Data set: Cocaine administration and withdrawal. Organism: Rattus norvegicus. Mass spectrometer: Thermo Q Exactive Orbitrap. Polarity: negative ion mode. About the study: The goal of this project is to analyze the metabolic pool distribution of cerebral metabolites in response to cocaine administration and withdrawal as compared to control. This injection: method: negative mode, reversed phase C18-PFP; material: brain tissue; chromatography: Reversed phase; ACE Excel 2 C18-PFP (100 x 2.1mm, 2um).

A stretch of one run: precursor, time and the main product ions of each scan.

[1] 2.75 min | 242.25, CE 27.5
m/z,intensità
200.04,100
201.17,8

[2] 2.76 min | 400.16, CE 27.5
m/z,intensità
192.07,100
383.12,88
207.08,48
189.98,22

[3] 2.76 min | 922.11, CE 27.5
m/z,intensità
891.20,100
904.26,66
892.03,22
812.20,19
900.26,18
823.23,13
905.05,12
912.97,9
882.34,7
824.22,6
821.17,6
554.32,5
901.01,5
883.21,5
898.25,4
520.09,3
869.60,3

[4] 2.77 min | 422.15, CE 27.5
m/z,intensità
405.03,100
406.16,12

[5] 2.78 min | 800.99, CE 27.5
m/z,intensità
400.05,100
782.18,11
783.20,9
770.27,7
422.49,7
669.55,7
710.32,5
715.80,5
780.13,5
790.67,4
425.20,4
743.83,3
791.50,3
522.10,3
383.15,3

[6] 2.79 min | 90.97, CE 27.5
m/z,intensità
90.90,100
70.85,8
58.97,6
88.97,4

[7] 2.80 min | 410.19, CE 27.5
m/z,intensità
392.19,100
281.13,100
263.11,40
127.89,30
393.26,17
282.26,14
366.30,11
219.15,11
264.22,4
348.22,3

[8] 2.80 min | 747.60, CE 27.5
m/z,intensità
730.07,100
716.62,55
729.43,42
738.45,37
717.46,15
730.87,12
707.76,11
725.48,8
674.60,6
708.73,6
710.41,5
739.31,4
699.04,3

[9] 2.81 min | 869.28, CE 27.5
m/z,intensità
851.16,100
851.93,29
842.57,17
852.55,12
829.18,11
837.85,7
838.66,6
830.04,6
859.96,4

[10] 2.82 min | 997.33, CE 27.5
m/z,intensità
965.74,100
978.80,59
966.77,35
979.72,16
987.56,15
975.22,13
956.75,8
974.55,6
805.18,6
554.34,4
680.34,3

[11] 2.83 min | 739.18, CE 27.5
m/z,intensità
708.21,100
721.06,95
729.98,60
699.11,21
708.97,15
721.92,15
717.00,10
710.26,8
646.60,7
699.98,6
711.36,5
637.23,5
645.86,4
666.48,4
665.55,4

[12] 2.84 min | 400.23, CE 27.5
m/z,intensità
383.05,100
191.97,77
207.05,31
190.11,17
195.08,6
384.14,5
194.07,4

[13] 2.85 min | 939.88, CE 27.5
m/z,intensità
908.63,100
921.70,48
909.64,29
920.89,23
929.89,16
922.61,13
918.00,12
930.68,11
917.20,10
829.11,9
747.90,7
899.62,7
748.78,5
916.33,4
680.33,4
886.72,4

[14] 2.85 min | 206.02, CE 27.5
m/z,intensità
161.88,100

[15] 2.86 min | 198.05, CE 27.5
m/z,intensità
181.03,100

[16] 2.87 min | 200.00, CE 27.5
m/z,intensità
183.09,100
182.02,18

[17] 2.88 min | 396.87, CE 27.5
m/z,intensità
198.18,100

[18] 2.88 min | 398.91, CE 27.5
m/z,intensità
198.02,100
198.98,58
200.06,45

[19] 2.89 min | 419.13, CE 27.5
m/z,intensità
197.93,100
401.14,16
180.96,15
199.00,6
376.18,6
377.20,5
285.15,4

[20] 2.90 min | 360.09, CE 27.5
m/z,intensità
270.00,100
312.02,53
198.06,26
300.00,5
342.04,5

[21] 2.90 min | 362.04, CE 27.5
m/z,intensità
271.99,100
314.09,56
271.00,53
313.07,29
200.06,26
270.05,17
199.03,8
198.03,7
344.17,5
302.12,5
312.27,5
343.20,5

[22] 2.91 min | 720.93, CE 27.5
m/z,intensità
359.99,100
270.03,23
312.07,11

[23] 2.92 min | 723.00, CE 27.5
m/z,intensità
360.04,100
361.07,48
269.99,23
312.07,10
362.15,7
271.09,7
313.21,4
293.80,3

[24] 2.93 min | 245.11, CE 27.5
m/z,intensità
201.05,100

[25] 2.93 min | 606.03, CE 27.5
m/z,intensità
360.10,100
270.02,18
197.98,10
312.11,6
574.88,3

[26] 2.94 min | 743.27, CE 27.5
m/z,intensità
652.99,100
581.05,57
654.10,14
563.06,13
582.02,10
360.00,9
491.08,7
292.01,6
270.03,6
419.11,4

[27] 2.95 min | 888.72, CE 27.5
m/z,intensità
870.77,100
786.07,52
737.16,49
871.64,24
777.16,19
786.87,14
738.02,9
879.36,8
746.01,3

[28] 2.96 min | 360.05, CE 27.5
m/z,intensità
269.95,100
312.08,38
198.08,23
342.04,7
324.11,7
300.09,5

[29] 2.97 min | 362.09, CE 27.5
m/z,intensità
271.96,100
271.00,47
314.13,42
200.00,23
312.90,21
270.06,18
344.04,8
199.04,8
326.05,7
343.05,6
198.02,5
302.07,5
301.00,3

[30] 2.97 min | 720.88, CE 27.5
m/z,intensità
360.08,100
270.00,27
312.04,9
709.76,4

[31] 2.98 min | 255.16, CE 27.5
m/z,intensità
240.00,100
212.09,29
241.15,15
255.05,10
213.02,4
211.16,3

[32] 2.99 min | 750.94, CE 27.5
m/z,intensità
375.20,100
255.09,38

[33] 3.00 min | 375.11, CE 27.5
m/z,intensità
255.03,100

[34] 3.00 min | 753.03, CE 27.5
m/z,intensità
375.13,100
376.16,99
255.08,43
256.07,25
241.02,5

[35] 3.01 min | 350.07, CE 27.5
m/z,intensità
306.06,100

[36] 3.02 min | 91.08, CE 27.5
m/z,intensità
91.00,100
70.92,7
58.96,5
89.01,5

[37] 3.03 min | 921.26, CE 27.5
m/z,intensità
890.12,100
809.64,98
810.49,30
912.01,25
891.13,24
903.27,20
904.21,19
897.31,15
787.59,12
899.01,10
899.78,9
898.04,6
811.12,5
788.68,5
902.27,4
881.52,3
852.73,3
875.17,3

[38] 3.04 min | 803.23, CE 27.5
m/z,intensità
772.10,100
785.03,55
785.72,29
794.08,29
781.23,24
772.93,23
763.04,19
763.82,13
691.03,7
749.30,7
710.73,6
730.10,6
786.48,5
742.23,5
746.15,4
678.91,4
750.50,3
707.89,3

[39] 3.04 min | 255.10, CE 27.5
m/z,intensità
212.05,100
239.90,53
236.77,28
255.24,27
241.02,15
213.19,9
211.18,8
224.50,6
210.19,6

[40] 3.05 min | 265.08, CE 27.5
m/z,intensità
194.00,100
205.94,8
194.97,6

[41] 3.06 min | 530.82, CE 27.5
m/z,intensità
265.06,100

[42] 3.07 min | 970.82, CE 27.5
m/z,intensità
952.21,100
953.18,52
786.23,39
737.20,25
961.09,15
777.12,11
787.08,11
746.09,6
349.27,6
778.16,3

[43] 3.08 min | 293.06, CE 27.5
m/z,intensità
249.04,100
250.13,9

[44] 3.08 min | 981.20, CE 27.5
m/z,intensità
797.05,100
963.28,44
964.36,38
748.14,30
349.22,28
798.07,23
756.94,20
787.83,15
972.08,15
972.88,12
683.94,12
789.27,11
745.53,11
675.27,10
803.39,10
802.53,9
684.61,8
916.27,8

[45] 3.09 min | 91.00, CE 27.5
m/z,intensità
90.92,100
71.02,7
58.95,4
88.97,4

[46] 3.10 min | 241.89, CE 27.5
m/z,intensità
224.96,100

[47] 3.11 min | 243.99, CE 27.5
m/z,intensità
226.87,100
226.22,13

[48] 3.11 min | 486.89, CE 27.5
m/z,intensità
242.01,100
243.94,87
243.21,13
224.97,7
227.00,6

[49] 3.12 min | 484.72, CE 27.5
m/z,intensità
241.93,100
224.99,4

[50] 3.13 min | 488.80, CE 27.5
m/z,intensità
243.98,100
243.04,31
241.97,29
244.97,25
226.98,5

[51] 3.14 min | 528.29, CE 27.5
m/z,intensità
366.20,100
334.14,30
508.88,18
367.18,15
300.22,14
510.13,8
358.25,6
335.17,5
510.99,5
301.17,4
453.20,3

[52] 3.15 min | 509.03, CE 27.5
m/z,intensità
244.05,100
241.90,98
226.84,16
224.90,14
242.93,9
244.91,8
265.13,7
491.14,6
490.03,5
263.04,4
465.40,4
464.52,3

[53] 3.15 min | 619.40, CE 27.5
m/z,intensità
575.35,100
576.51,31
226.18,20
208.17,17
409.22,13
211.03,13
601.25,7
375.27,7
503.46,7
456.24,7
264.15,6
600.23,6
410.20,5
308.25,5
574.15,5
602.13,5
458.60,4
310.21,4

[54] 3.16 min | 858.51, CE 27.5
m/z,intensità
747.59,100
748.41,16
835.10,6

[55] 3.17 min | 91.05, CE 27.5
m/z,intensità
90.94,100
70.98,8
58.92,5
88.86,3

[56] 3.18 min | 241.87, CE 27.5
m/z,intensità
224.91,100
223.18,6
196.93,4
198.00,4
225.92,3

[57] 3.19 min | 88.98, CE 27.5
m/z,intensità
88.92,100
88.17,7

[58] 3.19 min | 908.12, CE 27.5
m/z,intensità
797.21,100
797.96,18
788.14,10
891.38,6

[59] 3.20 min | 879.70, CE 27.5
m/z,intensità
772.17,100
861.76,52
870.35,32
862.58,30
797.63,30
871.01,21
773.01,19
798.46,18
789.14,16
821.09,13
763.70,10
790.17,8
807.16,7
699.10,7
804.73,6
799.36,5
762.83,5
858.02,5

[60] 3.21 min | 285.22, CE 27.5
m/z,intensità
131.01,100
241.16,93
197.07,57
210.12,47
266.20,24
240.01,16
267.03,15
211.09,13
193.95,12
222.13,11
256.44,10
242.07,9
224.21,8
223.14,7
268.02,7
197.91,7
153.13,6
132.13,5

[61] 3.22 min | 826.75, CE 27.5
m/z,intensità
715.61,100
716.43,20
809.18,4

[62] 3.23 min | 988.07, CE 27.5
m/z,intensità
876.89,100
877.57,87
766.05,48
876.20,17
766.98,8
868.00,6
854.91,6
970.65,6
855.54,5
969.68,5
965.67,4
958.18,4
964.81,4

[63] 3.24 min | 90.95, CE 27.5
m/z,intensità
90.95,100
71.01,7
58.99,7
88.93,4

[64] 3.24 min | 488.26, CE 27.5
m/z,intensità
408.17,100
409.22,23
265.13,17
406.17,16
469.27,16
376.18,12
407.18,9
221.13,6
469.95,5
377.32,5
471.06,5
455.14,4
465.12,4
325.08,4
337.17,3
398.40,3
455.96,3

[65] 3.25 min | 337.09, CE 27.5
m/z,intensità
293.11,100
294.20,11

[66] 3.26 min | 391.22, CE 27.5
m/z,intensità
301.14,100
331.23,23
373.11,10
303.35,7
271.13,7
355.10,6
330.55,5
243.27,3
229.04,3

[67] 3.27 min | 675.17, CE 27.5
m/z,intensità
337.05,100
293.15,30
338.10,15
277.14,8
294.17,5
278.04,4

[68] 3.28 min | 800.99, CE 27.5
m/z,intensità
690.07,100
690.84,14
740.23,5

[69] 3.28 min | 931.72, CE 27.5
m/z,intensità
900.73,100
913.69,69
914.55,24
901.64,19
910.31,19
909.26,17
748.21,12
922.58,11
900.11,10
739.62,9
749.02,7
892.70,6
891.69,6
908.07,6
915.51,5
664.39,4
819.92,3
821.10,3

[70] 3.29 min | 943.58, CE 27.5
m/z,intensità
924.72,100
829.51,80
912.37,71
933.93,70
861.74,52
920.36,49
915.98,48
911.50,47
926.25,47
637.21,45
539.32,45
862.77,36
933.29,32
897.49,28
921.28,27
540.41,27
782.60,23
909.14,21

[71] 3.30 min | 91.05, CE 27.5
m/z,intensità
91.05,100
70.96,12
58.99,7
88.94,5

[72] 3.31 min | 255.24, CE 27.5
m/z,intensità
211.08,100
212.21,20
131.11,15
180.08,11
236.18,10
255.13,10
73.97,7
237.16,7
210.17,7
87.12,5
183.23,3

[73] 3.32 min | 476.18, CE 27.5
m/z,intensità
281.06,100
282.23,6
194.10,5

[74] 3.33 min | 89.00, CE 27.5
m/z,intensità
88.87,100
